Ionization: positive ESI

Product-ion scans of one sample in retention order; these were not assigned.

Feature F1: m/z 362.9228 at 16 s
<msms>
<pt mz="226.950" intensity="100"/>
<pt mz="266.891" intensity="26"/>
<pt mz="216.921" intensity="20"/>
<pt mz="203.058" intensity="19"/>
<pt mz="318.871" intensity="19"/>
<pt mz="316.870" intensity="19"/>
<pt mz="294.884" intensity="14"/>
<pt mz="305.951" intensity="13"/>
<pt mz="203.049" intensity="12"/>
<pt mz="243.903" intensity="12"/>
<pt mz="346.160" intensity="11"/>
<pt mz="236.883" intensity="11"/>
<pt mz="330.328" intensity="11"/>
<pt mz="313.008" intensity="11"/>
<pt mz="213.112" intensity="10"/>
<pt mz="217.198" intensity="10"/>
<pt mz="281.051" intensity="10"/>
<pt mz="229.944" intensity="9"/>
<pt mz="280.252" intensity="9"/>
<pt mz="304.011" intensity="9"/>
<pt mz="313.032" intensity="9"/>
<pt mz="218.869" intensity="9"/>
<pt mz="311.209" intensity="9"/>
<pt mz="200.894" intensity="9"/>
<pt mz="226.901" intensity="9"/>
<pt mz="220.893" intensity="8"/>
<pt mz="224.877" intensity="8"/>
<pt mz="267.905" intensity="8"/>
</msms>

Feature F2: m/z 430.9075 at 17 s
<msms>
<pt mz="226.952" intensity="100"/>
<pt mz="226.973" intensity="17"/>
<pt mz="316.871" intensity="10"/>
<pt mz="266.892" intensity="8"/>
<pt mz="266.897" intensity="8"/>
<pt mz="288.924" intensity="7"/>
<pt mz="294.876" intensity="6"/>
<pt mz="429.374" intensity="6"/>
<pt mz="311.298" intensity="4"/>
<pt mz="360.966" intensity="4"/>
<pt mz="417.120" intensity="3"/>
<pt mz="288.878" intensity="3"/>
<pt mz="294.064" intensity="3"/>
<pt mz="365.740" intensity="3"/>
<pt mz="199.999" intensity="3"/>
<pt mz="218.950" intensity="3"/>
<pt mz="296.987" intensity="3"/>
<pt mz="213.132" intensity="3"/>
<pt mz="220.964" intensity="3"/>
<pt mz="332.906" intensity="3"/>
<pt mz="225.049" intensity="3"/>
<pt mz="317.081" intensity="3"/>
<pt mz="328.841" intensity="3"/>
<pt mz="248.959" intensity="3"/>
<pt mz="275.894" intensity="3"/>
<pt mz="314.195" intensity="3"/>
<pt mz="368.985" intensity="3"/>
<pt mz="398.884" intensity="3"/>
</msms>

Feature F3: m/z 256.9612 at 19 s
<msms>
<pt mz="197.115" intensity="100"/>
<pt mz="240.093" intensity="97"/>
<pt mz="206.082" intensity="91"/>
<pt mz="210.121" intensity="91"/>
<pt mz="240.212" intensity="85"/>
<pt mz="221.151" intensity="82"/>
<pt mz="215.042" intensity="79"/>
<pt mz="197.175" intensity="76"/>
<pt mz="245.050" intensity="76"/>
<pt mz="228.944" intensity="71"/>
<pt mz="223.170" intensity="68"/>
<pt mz="220.134" intensity="65"/>
<pt mz="233.039" intensity="62"/>
<pt mz="225.120" intensity="59"/>
<pt mz="255.156" intensity="59"/>
<pt mz="223.101" intensity="47"/>
<pt mz="198.174" intensity="41"/>
<pt mz="204.928" intensity="38"/>
<pt mz="207.983" intensity="35"/>
<pt mz="236.268" intensity="29"/>
</msms>

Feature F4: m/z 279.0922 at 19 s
<msms>
<pt mz="279.092" intensity="100"/>
<pt mz="201.044" intensity="26"/>
<pt mz="219.060" intensity="10"/>
<pt mz="219.064" intensity="8"/>
<pt mz="194.964" intensity="4"/>
<pt mz="202.041" intensity="4"/>
<pt mz="203.069" intensity="4"/>
<pt mz="249.128" intensity="3"/>
<pt mz="202.137" intensity="3"/>
<pt mz="251.912" intensity="3"/>
<pt mz="197.009" intensity="3"/>
<pt mz="221.157" intensity="3"/>
<pt mz="199.099" intensity="2"/>
<pt mz="204.061" intensity="2"/>
<pt mz="221.078" intensity="2"/>
<pt mz="239.733" intensity="2"/>
<pt mz="205.011" intensity="2"/>
<pt mz="212.029" intensity="2"/>
<pt mz="216.952" intensity="2"/>
<pt mz="221.064" intensity="2"/>
<pt mz="197.141" intensity="2"/>
<pt mz="201.154" intensity="2"/>
<pt mz="251.937" intensity="2"/>
<pt mz="207.138" intensity="2"/>
<pt mz="256.077" intensity="2"/>
<pt mz="246.040" intensity="2"/>
<pt mz="225.044" intensity="2"/>
<pt mz="277.167" intensity="2"/>
</msms>

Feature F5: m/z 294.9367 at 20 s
<msms>
<pt mz="226.948" intensity="100"/>
<pt mz="226.965" intensity="67"/>
<pt mz="293.208" intensity="24"/>
<pt mz="226.897" intensity="22"/>
<pt mz="235.004" intensity="22"/>
<pt mz="200.985" intensity="20"/>
<pt mz="293.059" intensity="19"/>
<pt mz="221.023" intensity="18"/>
<pt mz="266.929" intensity="18"/>
<pt mz="293.287" intensity="18"/>
<pt mz="203.106" intensity="15"/>
<pt mz="264.232" intensity="15"/>
<pt mz="244.904" intensity="14"/>
<pt mz="251.937" intensity="13"/>
<pt mz="229.107" intensity="10"/>
<pt mz="244.935" intensity="10"/>
<pt mz="248.023" intensity="10"/>
<pt mz="278.136" intensity="10"/>
<pt mz="201.984" intensity="8"/>
<pt mz="277.276" intensity="7"/>
</msms>

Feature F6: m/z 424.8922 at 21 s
<msms>
<pt mz="220.935" intensity="100"/>
<pt mz="239.151" intensity="52"/>
<pt mz="288.923" intensity="39"/>
<pt mz="220.950" intensity="35"/>
<pt mz="288.943" intensity="26"/>
<pt mz="239.173" intensity="23"/>
<pt mz="423.313" intensity="23"/>
<pt mz="356.916" intensity="19"/>
<pt mz="356.927" intensity="19"/>
<pt mz="290.921" intensity="18"/>
<pt mz="288.971" intensity="18"/>
<pt mz="228.986" intensity="15"/>
<pt mz="195.928" intensity="14"/>
<pt mz="221.941" intensity="14"/>
<pt mz="316.909" intensity="13"/>
<pt mz="357.151" intensity="13"/>
<pt mz="294.847" intensity="13"/>
<pt mz="361.027" intensity="13"/>
<pt mz="222.964" intensity="12"/>
<pt mz="358.162" intensity="12"/>
<pt mz="204.932" intensity="12"/>
<pt mz="256.216" intensity="12"/>
<pt mz="388.303" intensity="12"/>
<pt mz="195.100" intensity="11"/>
<pt mz="223.069" intensity="11"/>
<pt mz="290.982" intensity="11"/>
<pt mz="339.150" intensity="11"/>
<pt mz="195.123" intensity="11"/>
</msms>

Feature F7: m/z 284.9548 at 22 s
<msms>
<pt mz="283.268" intensity="100"/>
<pt mz="196.981" intensity="86"/>
<pt mz="220.027" intensity="82"/>
<pt mz="221.230" intensity="80"/>
<pt mz="238.956" intensity="75"/>
<pt mz="202.993" intensity="70"/>
<pt mz="251.199" intensity="70"/>
<pt mz="213.134" intensity="66"/>
<pt mz="212.951" intensity="64"/>
<pt mz="215.076" intensity="61"/>
<pt mz="283.116" intensity="61"/>
<pt mz="207.169" intensity="55"/>
<pt mz="242.965" intensity="55"/>
<pt mz="269.139" intensity="55"/>
<pt mz="220.139" intensity="52"/>
<pt mz="229.007" intensity="50"/>
<pt mz="252.150" intensity="48"/>
<pt mz="269.245" intensity="48"/>
<pt mz="259.217" intensity="43"/>
<pt mz="236.793" intensity="32"/>
<pt mz="217.065" intensity="27"/>
<pt mz="217.812" intensity="27"/>
<pt mz="261.044" intensity="25"/>
<pt mz="269.740" intensity="23"/>
<pt mz="282.104" intensity="18"/>
</msms>

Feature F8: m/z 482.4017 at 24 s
<msms>
<pt mz="283.173" intensity="100"/>
<pt mz="284.177" intensity="55"/>
<pt mz="226.952" intensity="43"/>
<pt mz="288.929" intensity="32"/>
<pt mz="195.125" intensity="28"/>
<pt mz="200.956" intensity="26"/>
<pt mz="480.542" intensity="22"/>
<pt mz="395.374" intensity="21"/>
<pt mz="278.889" intensity="20"/>
<pt mz="283.013" intensity="20"/>
<pt mz="346.892" intensity="20"/>
<pt mz="413.175" intensity="20"/>
<pt mz="232.059" intensity="20"/>
<pt mz="277.108" intensity="19"/>
<pt mz="203.024" intensity="18"/>
<pt mz="234.922" intensity="18"/>
<pt mz="347.084" intensity="18"/>
<pt mz="357.137" intensity="18"/>
<pt mz="443.841" intensity="18"/>
<pt mz="306.960" intensity="17"/>
<pt mz="392.941" intensity="17"/>
<pt mz="397.225" intensity="17"/>
<pt mz="255.834" intensity="16"/>
<pt mz="245.107" intensity="16"/>
<pt mz="285.943" intensity="16"/>
<pt mz="434.911" intensity="16"/>
<pt mz="480.821" intensity="16"/>
<pt mz="194.999" intensity="15"/>
</msms>

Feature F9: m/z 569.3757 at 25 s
<msms>
<pt mz="226.951" intensity="100"/>
<pt mz="371.227" intensity="78"/>
<pt mz="569.384" intensity="50"/>
<pt mz="362.926" intensity="28"/>
<pt mz="216.925" intensity="26"/>
<pt mz="272.941" intensity="23"/>
<pt mz="220.945" intensity="20"/>
<pt mz="242.930" intensity="18"/>
<pt mz="226.976" intensity="18"/>
<pt mz="444.911" intensity="18"/>
<pt mz="458.862" intensity="17"/>
<pt mz="430.904" intensity="17"/>
<pt mz="200.974" intensity="15"/>
<pt mz="371.251" intensity="15"/>
<pt mz="288.920" intensity="15"/>
<pt mz="294.929" intensity="14"/>
<pt mz="318.799" intensity="13"/>
<pt mz="294.870" intensity="13"/>
<pt mz="300.894" intensity="13"/>
<pt mz="390.872" intensity="13"/>
<pt mz="371.165" intensity="12"/>
<pt mz="372.233" intensity="12"/>
<pt mz="384.984" intensity="12"/>
<pt mz="432.259" intensity="12"/>
<pt mz="323.979" intensity="12"/>
<pt mz="292.925" intensity="11"/>
<pt mz="254.905" intensity="11"/>
<pt mz="320.859" intensity="11"/>
</msms>

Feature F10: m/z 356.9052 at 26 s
<msms>
<pt mz="220.934" intensity="100"/>
<pt mz="288.926" intensity="38"/>
<pt mz="288.912" intensity="22"/>
<pt mz="339.324" intensity="16"/>
<pt mz="290.970" intensity="16"/>
<pt mz="327.856" intensity="15"/>
<pt mz="338.342" intensity="14"/>
<pt mz="321.243" intensity="13"/>
<pt mz="232.911" intensity="12"/>
<pt mz="326.842" intensity="11"/>
<pt mz="338.265" intensity="11"/>
<pt mz="338.386" intensity="11"/>
<pt mz="219.075" intensity="11"/>
<pt mz="222.873" intensity="11"/>
<pt mz="200.933" intensity="10"/>
<pt mz="204.952" intensity="10"/>
<pt mz="292.127" intensity="10"/>
<pt mz="341.095" intensity="10"/>
<pt mz="196.919" intensity="10"/>
<pt mz="198.182" intensity="10"/>
<pt mz="246.891" intensity="10"/>
<pt mz="288.951" intensity="10"/>
<pt mz="287.198" intensity="9"/>
<pt mz="329.327" intensity="9"/>
<pt mz="331.932" intensity="9"/>
<pt mz="202.969" intensity="9"/>
<pt mz="235.114" intensity="9"/>
<pt mz="273.863" intensity="9"/>
</msms>

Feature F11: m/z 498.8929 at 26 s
<msms>
<pt mz="226.952" intensity="100"/>
<pt mz="283.172" intensity="18"/>
<pt mz="288.921" intensity="16"/>
<pt mz="362.925" intensity="14"/>
<pt mz="226.988" intensity="10"/>
<pt mz="383.898" intensity="9"/>
<pt mz="298.935" intensity="8"/>
<pt mz="390.874" intensity="8"/>
<pt mz="482.662" intensity="7"/>
<pt mz="244.905" intensity="7"/>
<pt mz="294.872" intensity="7"/>
<pt mz="405.868" intensity="7"/>
<pt mz="294.854" intensity="6"/>
<pt mz="301.893" intensity="6"/>
<pt mz="304.799" intensity="6"/>
<pt mz="327.970" intensity="6"/>
<pt mz="251.873" intensity="6"/>
<pt mz="270.978" intensity="6"/>
<pt mz="286.943" intensity="6"/>
<pt mz="308.899" intensity="6"/>
<pt mz="336.943" intensity="6"/>
<pt mz="227.947" intensity="5"/>
<pt mz="382.877" intensity="5"/>
<pt mz="449.847" intensity="5"/>
<pt mz="280.146" intensity="5"/>
<pt mz="430.844" intensity="5"/>
<pt mz="202.971" intensity="5"/>
<pt mz="224.996" intensity="5"/>
</msms>

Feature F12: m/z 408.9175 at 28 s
<msms>
<pt mz="195.122" intensity="100"/>
<pt mz="272.951" intensity="36"/>
<pt mz="204.960" intensity="28"/>
<pt mz="272.974" intensity="19"/>
<pt mz="246.891" intensity="17"/>
<pt mz="196.125" intensity="14"/>
<pt mz="236.165" intensity="14"/>
<pt mz="248.894" intensity="14"/>
<pt mz="194.930" intensity="13"/>
<pt mz="266.899" intensity="13"/>
<pt mz="239.143" intensity="13"/>
<pt mz="401.729" intensity="13"/>
<pt mz="219.921" intensity="12"/>
<pt mz="264.989" intensity="12"/>
<pt mz="270.955" intensity="12"/>
<pt mz="312.962" intensity="12"/>
<pt mz="329.930" intensity="12"/>
<pt mz="330.895" intensity="12"/>
<pt mz="218.941" intensity="12"/>
<pt mz="220.953" intensity="12"/>
<pt mz="242.941" intensity="12"/>
<pt mz="255.110" intensity="12"/>
<pt mz="270.993" intensity="12"/>
<pt mz="301.965" intensity="12"/>
<pt mz="304.954" intensity="12"/>
<pt mz="309.194" intensity="12"/>
<pt mz="343.125" intensity="12"/>
<pt mz="368.323" intensity="12"/>
</msms>

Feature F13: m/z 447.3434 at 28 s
<msms>
<pt mz="226.952" intensity="100"/>
<pt mz="312.958" intensity="72"/>
<pt mz="242.930" intensity="54"/>
<pt mz="377.906" intensity="48"/>
<pt mz="244.943" intensity="47"/>
<pt mz="306.920" intensity="42"/>
<pt mz="444.988" intensity="41"/>
<pt mz="314.937" intensity="39"/>
<pt mz="227.961" intensity="32"/>
<pt mz="243.932" intensity="32"/>
<pt mz="296.958" intensity="31"/>
<pt mz="310.915" intensity="31"/>
<pt mz="198.959" intensity="30"/>
<pt mz="218.903" intensity="30"/>
<pt mz="223.132" intensity="28"/>
<pt mz="275.264" intensity="28"/>
<pt mz="288.907" intensity="28"/>
<pt mz="349.432" intensity="27"/>
<pt mz="262.920" intensity="26"/>
<pt mz="441.306" intensity="26"/>
<pt mz="232.913" intensity="25"/>
<pt mz="268.901" intensity="25"/>
<pt mz="328.952" intensity="25"/>
<pt mz="279.887" intensity="25"/>
<pt mz="321.127" intensity="25"/>
<pt mz="323.232" intensity="25"/>
<pt mz="343.914" intensity="25"/>
<pt mz="364.985" intensity="25"/>
</msms>

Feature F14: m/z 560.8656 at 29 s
<msms>
<pt mz="288.924" intensity="100"/>
<pt mz="226.952" intensity="59"/>
<pt mz="424.908" intensity="33"/>
<pt mz="355.848" intensity="25"/>
<pt mz="425.902" intensity="23"/>
<pt mz="216.926" intensity="23"/>
<pt mz="330.909" intensity="21"/>
<pt mz="378.894" intensity="19"/>
<pt mz="352.910" intensity="18"/>
<pt mz="232.908" intensity="18"/>
<pt mz="450.878" intensity="17"/>
<pt mz="281.910" intensity="16"/>
<pt mz="431.868" intensity="16"/>
<pt mz="372.900" intensity="15"/>
<pt mz="260.923" intensity="15"/>
<pt mz="226.936" intensity="14"/>
<pt mz="357.918" intensity="14"/>
<pt mz="227.966" intensity="14"/>
<pt mz="242.930" intensity="14"/>
<pt mz="316.940" intensity="14"/>
<pt mz="472.915" intensity="14"/>
<pt mz="422.842" intensity="13"/>
<pt mz="227.137" intensity="12"/>
<pt mz="262.949" intensity="12"/>
<pt mz="266.935" intensity="12"/>
<pt mz="272.078" intensity="12"/>
<pt mz="308.958" intensity="12"/>
<pt mz="458.895" intensity="12"/>
</msms>

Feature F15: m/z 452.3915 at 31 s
<msms>
<pt mz="239.148" intensity="100"/>
<pt mz="371.082" intensity="23"/>
<pt mz="240.149" intensity="16"/>
<pt mz="430.890" intensity="14"/>
<pt mz="226.959" intensity="11"/>
<pt mz="385.157" intensity="11"/>
<pt mz="246.947" intensity="10"/>
<pt mz="272.209" intensity="9"/>
<pt mz="320.848" intensity="9"/>
<pt mz="252.900" intensity="9"/>
<pt mz="315.056" intensity="9"/>
<pt mz="361.929" intensity="9"/>
<pt mz="372.947" intensity="9"/>
<pt mz="272.912" intensity="9"/>
<pt mz="309.228" intensity="9"/>
<pt mz="322.886" intensity="9"/>
<pt mz="265.794" intensity="8"/>
<pt mz="256.964" intensity="8"/>
<pt mz="260.945" intensity="8"/>
<pt mz="433.313" intensity="8"/>
<pt mz="248.945" intensity="8"/>
<pt mz="265.014" intensity="8"/>
<pt mz="338.854" intensity="8"/>
<pt mz="204.941" intensity="8"/>
<pt mz="224.907" intensity="8"/>
<pt mz="231.968" intensity="8"/>
<pt mz="282.033" intensity="8"/>
<pt mz="297.206" intensity="8"/>
</msms>

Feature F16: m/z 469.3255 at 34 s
<msms>
<pt mz="469.325" intensity="100"/>
<pt mz="283.173" intensity="74"/>
<pt mz="288.923" intensity="49"/>
<pt mz="264.958" intensity="25"/>
<pt mz="355.897" intensity="24"/>
<pt mz="330.901" intensity="23"/>
<pt mz="280.941" intensity="22"/>
<pt mz="273.946" intensity="21"/>
<pt mz="240.874" intensity="21"/>
<pt mz="262.913" intensity="21"/>
<pt mz="406.907" intensity="20"/>
<pt mz="329.176" intensity="20"/>
<pt mz="404.892" intensity="17"/>
<pt mz="441.001" intensity="17"/>
<pt mz="276.960" intensity="16"/>
<pt mz="436.924" intensity="14"/>
<pt mz="343.675" intensity="14"/>
<pt mz="208.905" intensity="13"/>
<pt mz="348.905" intensity="13"/>
<pt mz="198.950" intensity="12"/>
<pt mz="285.964" intensity="12"/>
<pt mz="333.960" intensity="12"/>
<pt mz="404.846" intensity="12"/>
<pt mz="419.831" intensity="12"/>
<pt mz="373.872" intensity="12"/>
<pt mz="460.865" intensity="12"/>
<pt mz="205.024" intensity="11"/>
<pt mz="394.378" intensity="11"/>
</msms>

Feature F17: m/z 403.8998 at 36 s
<msms>
<pt mz="200.953" intensity="100"/>
<pt mz="267.926" intensity="42"/>
<pt mz="266.875" intensity="37"/>
<pt mz="367.337" intensity="34"/>
<pt mz="200.988" intensity="31"/>
<pt mz="268.236" intensity="27"/>
<pt mz="305.917" intensity="27"/>
<pt mz="386.224" intensity="25"/>
<pt mz="278.154" intensity="24"/>
<pt mz="336.952" intensity="23"/>
<pt mz="354.929" intensity="23"/>
<pt mz="384.217" intensity="23"/>
<pt mz="220.918" intensity="22"/>
<pt mz="358.933" intensity="22"/>
<pt mz="244.870" intensity="21"/>
<pt mz="339.153" intensity="21"/>
<pt mz="220.934" intensity="20"/>
<pt mz="338.902" intensity="20"/>
<pt mz="344.894" intensity="20"/>
<pt mz="371.214" intensity="20"/>
<pt mz="265.967" intensity="19"/>
<pt mz="268.873" intensity="19"/>
<pt mz="313.208" intensity="19"/>
<pt mz="338.885" intensity="19"/>
<pt mz="225.916" intensity="18"/>
<pt mz="238.880" intensity="18"/>
<pt mz="250.951" intensity="18"/>
<pt mz="401.349" intensity="18"/>
</msms>

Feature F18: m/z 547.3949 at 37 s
<msms>
<pt mz="305.138" intensity="100"/>
<pt mz="226.953" intensity="24"/>
<pt mz="323.151" intensity="16"/>
<pt mz="306.144" intensity="14"/>
<pt mz="460.869" intensity="11"/>
<pt mz="479.233" intensity="11"/>
<pt mz="356.904" intensity="10"/>
<pt mz="216.925" intensity="9"/>
<pt mz="288.916" intensity="9"/>
<pt mz="502.923" intensity="8"/>
<pt mz="480.823" intensity="8"/>
<pt mz="324.145" intensity="8"/>
<pt mz="272.941" intensity="7"/>
<pt mz="318.789" intensity="7"/>
<pt mz="478.845" intensity="7"/>
<pt mz="225.048" intensity="7"/>
<pt mz="262.920" intensity="7"/>
<pt mz="211.025" intensity="6"/>
<pt mz="489.808" intensity="6"/>
<pt mz="367.923" intensity="6"/>
<pt mz="410.854" intensity="6"/>
<pt mz="305.167" intensity="6"/>
<pt mz="414.868" intensity="6"/>
<pt mz="515.817" intensity="5"/>
<pt mz="426.796" intensity="5"/>
<pt mz="204.965" intensity="5"/>
<pt mz="233.175" intensity="5"/>
<pt mz="542.833" intensity="5"/>
</msms>

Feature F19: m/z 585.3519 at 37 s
<msms>
<pt mz="226.951" intensity="100"/>
<pt mz="198.954" intensity="39"/>
<pt mz="585.358" intensity="29"/>
<pt mz="310.928" intensity="23"/>
<pt mz="288.915" intensity="20"/>
<pt mz="227.954" intensity="19"/>
<pt mz="511.722" intensity="19"/>
<pt mz="279.921" intensity="19"/>
<pt mz="440.876" intensity="18"/>
<pt mz="244.906" intensity="17"/>
<pt mz="357.149" intensity="17"/>
<pt mz="392.899" intensity="17"/>
<pt mz="404.897" intensity="17"/>
<pt mz="360.874" intensity="17"/>
<pt mz="382.926" intensity="16"/>
<pt mz="404.880" intensity="16"/>
<pt mz="454.887" intensity="16"/>
<pt mz="371.226" intensity="15"/>
<pt mz="378.949" intensity="15"/>
<pt mz="519.852" intensity="15"/>
<pt mz="537.860" intensity="14"/>
<pt mz="256.967" intensity="13"/>
<pt mz="452.927" intensity="13"/>
<pt mz="539.876" intensity="13"/>
<pt mz="566.336" intensity="13"/>
<pt mz="267.246" intensity="12"/>
<pt mz="274.949" intensity="12"/>
<pt mz="471.890" intensity="12"/>
</msms>

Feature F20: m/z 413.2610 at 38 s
<msms>
<pt mz="413.263" intensity="100"/>
<pt mz="272.938" intensity="40"/>
<pt mz="302.945" intensity="31"/>
<pt mz="277.918" intensity="27"/>
<pt mz="398.905" intensity="26"/>
<pt mz="278.889" intensity="24"/>
<pt mz="301.150" intensity="23"/>
<pt mz="322.960" intensity="22"/>
<pt mz="317.945" intensity="21"/>
<pt mz="318.948" intensity="21"/>
<pt mz="218.872" intensity="20"/>
<pt mz="302.933" intensity="20"/>
<pt mz="332.961" intensity="19"/>
<pt mz="395.366" intensity="18"/>
<pt mz="344.911" intensity="17"/>
<pt mz="312.096" intensity="16"/>
<pt mz="332.256" intensity="16"/>
<pt mz="354.100" intensity="16"/>
<pt mz="331.921" intensity="15"/>
<pt mz="336.988" intensity="15"/>
<pt mz="240.950" intensity="15"/>
<pt mz="312.924" intensity="15"/>
<pt mz="294.176" intensity="14"/>
<pt mz="362.905" intensity="14"/>
<pt mz="411.276" intensity="14"/>
<pt mz="236.920" intensity="14"/>
<pt mz="278.915" intensity="14"/>
<pt mz="322.935" intensity="14"/>
</msms>

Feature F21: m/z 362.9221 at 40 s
<msms>
<pt mz="205.073" intensity="100"/>
<pt mz="336.927" intensity="87"/>
<pt mz="216.879" intensity="54"/>
<pt mz="220.888" intensity="46"/>
<pt mz="361.150" intensity="38"/>
<pt mz="201.075" intensity="37"/>
<pt mz="218.870" intensity="30"/>
<pt mz="330.119" intensity="29"/>
<pt mz="236.889" intensity="27"/>
<pt mz="330.099" intensity="27"/>
<pt mz="321.932" intensity="26"/>
<pt mz="263.103" intensity="24"/>
<pt mz="195.911" intensity="24"/>
<pt mz="196.044" intensity="24"/>
<pt mz="300.907" intensity="24"/>
<pt mz="318.915" intensity="24"/>
<pt mz="360.321" intensity="24"/>
<pt mz="205.055" intensity="23"/>
<pt mz="250.079" intensity="23"/>
<pt mz="251.932" intensity="23"/>
<pt mz="325.021" intensity="23"/>
<pt mz="248.976" intensity="22"/>
<pt mz="316.868" intensity="22"/>
<pt mz="323.915" intensity="22"/>
<pt mz="226.137" intensity="21"/>
<pt mz="294.899" intensity="21"/>
<pt mz="352.796" intensity="21"/>
<pt mz="208.878" intensity="20"/>
</msms>

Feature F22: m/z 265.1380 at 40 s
<msms>
<pt mz="248.114" intensity="100"/>
<pt mz="229.119" intensity="58"/>
<pt mz="247.130" intensity="34"/>
<pt mz="230.102" intensity="28"/>
<pt mz="249.117" intensity="14"/>
<pt mz="230.114" intensity="11"/>
<pt mz="265.138" intensity="11"/>
<pt mz="205.069" intensity="11"/>
<pt mz="212.093" intensity="9"/>
<pt mz="211.107" intensity="6"/>
<pt mz="211.117" intensity="6"/>
<pt mz="239.044" intensity="4"/>
<pt mz="239.062" intensity="3"/>
<pt mz="212.112" intensity="3"/>
<pt mz="237.109" intensity="3"/>
<pt mz="205.100" intensity="2"/>
<pt mz="246.124" intensity="2"/>
<pt mz="202.024" intensity="2"/>
<pt mz="263.160" intensity="2"/>
</msms>

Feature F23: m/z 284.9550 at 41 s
<msms>
<pt mz="240.114" intensity="100"/>
<pt mz="228.119" intensity="71"/>
<pt mz="215.144" intensity="61"/>
<pt mz="265.143" intensity="60"/>
<pt mz="266.141" intensity="60"/>
<pt mz="283.210" intensity="59"/>
<pt mz="222.126" intensity="47"/>
<pt mz="214.979" intensity="43"/>
<pt mz="266.101" intensity="43"/>
<pt mz="246.115" intensity="41"/>
<pt mz="209.102" intensity="40"/>
<pt mz="214.168" intensity="40"/>
<pt mz="224.083" intensity="40"/>
<pt mz="248.129" intensity="40"/>
<pt mz="257.016" intensity="39"/>
<pt mz="249.082" intensity="37"/>
<pt mz="270.228" intensity="37"/>
<pt mz="204.113" intensity="36"/>
<pt mz="239.003" intensity="36"/>
<pt mz="251.198" intensity="36"/>
<pt mz="250.154" intensity="35"/>
<pt mz="252.131" intensity="35"/>
<pt mz="283.129" intensity="35"/>
<pt mz="199.086" intensity="33"/>
<pt mz="201.096" intensity="33"/>
<pt mz="202.976" intensity="33"/>
<pt mz="206.986" intensity="33"/>
<pt mz="231.879" intensity="33"/>
</msms>

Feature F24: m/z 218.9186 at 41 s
<msms>
<pt mz="200.133" intensity="100"/>
<pt mz="202.098" intensity="96"/>
<pt mz="217.135" intensity="62"/>
<pt mz="200.106" intensity="57"/>
<pt mz="201.083" intensity="52"/>
<pt mz="200.098" intensity="46"/>
<pt mz="217.099" intensity="38"/>
<pt mz="200.082" intensity="37"/>
<pt mz="194.993" intensity="33"/>
<pt mz="203.115" intensity="29"/>
<pt mz="201.124" intensity="27"/>
<pt mz="202.124" intensity="25"/>
<pt mz="202.082" intensity="24"/>
<pt mz="203.161" intensity="21"/>
<pt mz="204.076" intensity="20"/>
<pt mz="199.084" intensity="18"/>
<pt mz="217.119" intensity="18"/>
<pt mz="210.110" intensity="15"/>
<pt mz="199.224" intensity="14"/>
</msms>

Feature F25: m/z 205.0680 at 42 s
<msms>
<pt mz="205.069" intensity="100"/>
<pt mz="203.151" intensity="5"/>
<pt mz="203.082" intensity="3"/>
</msms>

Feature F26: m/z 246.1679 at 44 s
<msms>
<pt mz="246.170" intensity="100"/>
<pt mz="199.123" intensity="25"/>
<pt mz="201.021" intensity="22"/>
<pt mz="231.035" intensity="20"/>
<pt mz="226.089" intensity="19"/>
<pt mz="199.146" intensity="15"/>
<pt mz="215.059" intensity="13"/>
<pt mz="209.116" intensity="13"/>
<pt mz="200.134" intensity="12"/>
<pt mz="203.136" intensity="11"/>
<pt mz="199.034" intensity="11"/>
<pt mz="228.124" intensity="10"/>
<pt mz="236.129" intensity="9"/>
<pt mz="198.090" intensity="9"/>
<pt mz="228.133" intensity="9"/>
<pt mz="196.082" intensity="8"/>
<pt mz="204.102" intensity="8"/>
<pt mz="217.094" intensity="8"/>
<pt mz="212.101" intensity="8"/>
<pt mz="219.181" intensity="7"/>
<pt mz="229.067" intensity="7"/>
<pt mz="200.120" intensity="7"/>
<pt mz="205.101" intensity="7"/>
<pt mz="226.199" intensity="7"/>
<pt mz="244.145" intensity="7"/>
<pt mz="197.027" intensity="7"/>
<pt mz="202.141" intensity="7"/>
<pt mz="211.123" intensity="7"/>
</msms>

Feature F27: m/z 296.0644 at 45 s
<msms>
<pt mz="296.068" intensity="100"/>
<pt mz="236.988" intensity="82"/>
<pt mz="237.000" intensity="69"/>
<pt mz="277.219" intensity="40"/>
<pt mz="251.174" intensity="29"/>
<pt mz="278.108" intensity="29"/>
<pt mz="294.205" intensity="26"/>
<pt mz="205.073" intensity="24"/>
<pt mz="278.147" intensity="20"/>
<pt mz="220.975" intensity="16"/>
<pt mz="232.133" intensity="16"/>
<pt mz="235.141" intensity="16"/>
<pt mz="294.124" intensity="16"/>
<pt mz="236.167" intensity="15"/>
<pt mz="215.112" intensity="15"/>
<pt mz="254.138" intensity="15"/>
<pt mz="235.114" intensity="15"/>
<pt mz="280.151" intensity="15"/>
<pt mz="209.043" intensity="14"/>
<pt mz="210.097" intensity="14"/>
<pt mz="217.079" intensity="14"/>
<pt mz="214.130" intensity="14"/>
<pt mz="250.127" intensity="14"/>
<pt mz="294.137" intensity="14"/>
<pt mz="203.141" intensity="13"/>
<pt mz="233.011" intensity="13"/>
<pt mz="235.079" intensity="13"/>
<pt mz="276.115" intensity="13"/>
</msms>

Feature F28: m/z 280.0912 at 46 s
<msms>
<pt mz="221.020" intensity="100"/>
<pt mz="201.046" intensity="53"/>
<pt mz="219.055" intensity="31"/>
<pt mz="221.044" intensity="20"/>
<pt mz="238.098" intensity="12"/>
<pt mz="220.109" intensity="12"/>
<pt mz="207.101" intensity="11"/>
<pt mz="220.087" intensity="10"/>
<pt mz="222.025" intensity="10"/>
<pt mz="264.058" intensity="9"/>
<pt mz="202.049" intensity="9"/>
<pt mz="226.054" intensity="8"/>
<pt mz="220.068" intensity="8"/>
<pt mz="205.091" intensity="7"/>
<pt mz="218.072" intensity="7"/>
<pt mz="221.182" intensity="7"/>
<pt mz="219.110" intensity="7"/>
<pt mz="203.072" intensity="7"/>
<pt mz="239.003" intensity="6"/>
<pt mz="216.083" intensity="6"/>
<pt mz="221.196" intensity="6"/>
<pt mz="205.013" intensity="6"/>
<pt mz="214.986" intensity="6"/>
<pt mz="229.181" intensity="6"/>
<pt mz="241.097" intensity="6"/>
<pt mz="195.138" intensity="6"/>
<pt mz="221.080" intensity="6"/>
<pt mz="195.967" intensity="5"/>
</msms>

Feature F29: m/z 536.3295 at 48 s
<msms>
<pt mz="518.326" intensity="100"/>
<pt mz="519.328" intensity="25"/>
<pt mz="534.319" intensity="16"/>
<pt mz="520.331" intensity="4"/>
<pt mz="518.394" intensity="3"/>
<pt mz="500.313" intensity="3"/>
</msms>

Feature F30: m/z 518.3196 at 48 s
<msms>
<pt mz="518.323" intensity="100"/>
<pt mz="205.069" intensity="96"/>
<pt mz="335.221" intensity="78"/>
<pt mz="516.288" intensity="70"/>
<pt mz="340.282" intensity="40"/>
<pt mz="426.354" intensity="39"/>
<pt mz="489.805" intensity="31"/>
<pt mz="205.085" intensity="29"/>
<pt mz="453.784" intensity="29"/>
<pt mz="334.260" intensity="27"/>
<pt mz="516.339" intensity="27"/>
<pt mz="471.793" intensity="25"/>
<pt mz="516.271" intensity="24"/>
<pt mz="458.322" intensity="23"/>
<pt mz="318.794" intensity="22"/>
<pt mz="506.305" intensity="22"/>
<pt mz="507.822" intensity="22"/>
<pt mz="334.277" intensity="21"/>
<pt mz="516.246" intensity="21"/>
<pt mz="330.843" intensity="21"/>
<pt mz="335.204" intensity="21"/>
<pt mz="336.221" intensity="20"/>
<pt mz="515.279" intensity="20"/>
<pt mz="226.958" intensity="19"/>
<pt mz="482.353" intensity="19"/>
<pt mz="373.185" intensity="18"/>
<pt mz="317.261" intensity="17"/>
<pt mz="389.417" intensity="16"/>
</msms>
